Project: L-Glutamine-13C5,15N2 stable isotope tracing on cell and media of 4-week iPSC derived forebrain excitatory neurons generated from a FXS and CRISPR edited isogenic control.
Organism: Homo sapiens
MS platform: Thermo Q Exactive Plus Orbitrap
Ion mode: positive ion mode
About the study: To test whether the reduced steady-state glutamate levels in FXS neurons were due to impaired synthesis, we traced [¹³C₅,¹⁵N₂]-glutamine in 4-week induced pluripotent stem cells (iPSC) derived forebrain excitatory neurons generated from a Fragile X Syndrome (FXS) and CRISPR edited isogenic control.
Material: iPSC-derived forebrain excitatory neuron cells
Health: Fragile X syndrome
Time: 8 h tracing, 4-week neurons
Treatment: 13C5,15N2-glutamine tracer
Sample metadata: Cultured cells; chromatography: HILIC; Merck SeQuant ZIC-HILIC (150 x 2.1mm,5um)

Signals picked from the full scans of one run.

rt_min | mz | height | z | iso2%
3.18 | 124.052 | 1.0e6 | - | -
3.20 | 202.180 | 3.6e6 | 1 | -
3.22 | 123.055 | 1.4e8 | 1 | -
3.22 | 114.092 | 1.0e6 | - | -
3.30 | 74.097 | 4.4e6 | - | -
3.32 | 167.093 | 2.1e7 | 1 | -
3.32 | 113.108 | 2.6e6 | - | -
3.37 | 263.096 | 4.2e6 | 1 | 5
3.56 | 74.097 | 4.6e6 | - | -
3.56 | 113.108 | 2.9e6 | - | -
3.71 | 146.027 | 5.2e6 | 1 | 5
3.71 | 171.149 | 3.8e6 | - | -
3.71 | 123.056 | 2.6e6 | - | -
3.71 | 130.159 | 2.0e6 | - | -
3.73 | 74.097 | 5.3e6 | - | -
3.73 | 115.087 | 1.5e6 | - | -
3.73 | 114.066 | 1.1e6 | - | -
3.73 | 170.081 | 9.6e5 | 1 | -
3.83 | 168.066 | 5.8e7 | 1 | 1
3.83 | 150.055 | 5.7e7 | 1 | -
3.85 | 167.082 | 1.2e6 | 1 | -
3.85 | 122.060 | 1.1e6 | 1 | -
3.88 | 113.108 | 3.1e6 | - | -
3.93 | 88.076 | 4.4e6 | - | -
3.93 | 115.087 | 1.9e6 | - | -
3.93 | 234.134 | 9.6e5 | 1 | -
3.97 | 113.108 | 3.0e6 | - | -
4.14 | 171.113 | 2.3e6 | - | -
4.14 | 268.104 | 1.2e6 | 1 | -
4.17 | 335.106 | 3.7e6 | - | -
4.19 | 74.097 | 5.2e6 | - | -
4.22 | 171.113 | 2.5e6 | - | -
4.24 | 123.055 | 1.7e6 | - | -
4.31 | 111.092 | 1.8e6 | 1 | -
4.34 | 251.070 | 8.0e6 | 1 | 5
4.34 | 113.108 | 3.3e6 | - | -
4.41 | 220.118 | 5.5e7 | 1 | 1
4.41 | 305.124 | 2.9e7 | 1 | -
4.41 | 242.100 | 2.6e6 | - | -
4.46 | 113.108 | 3.5e6 | - | -
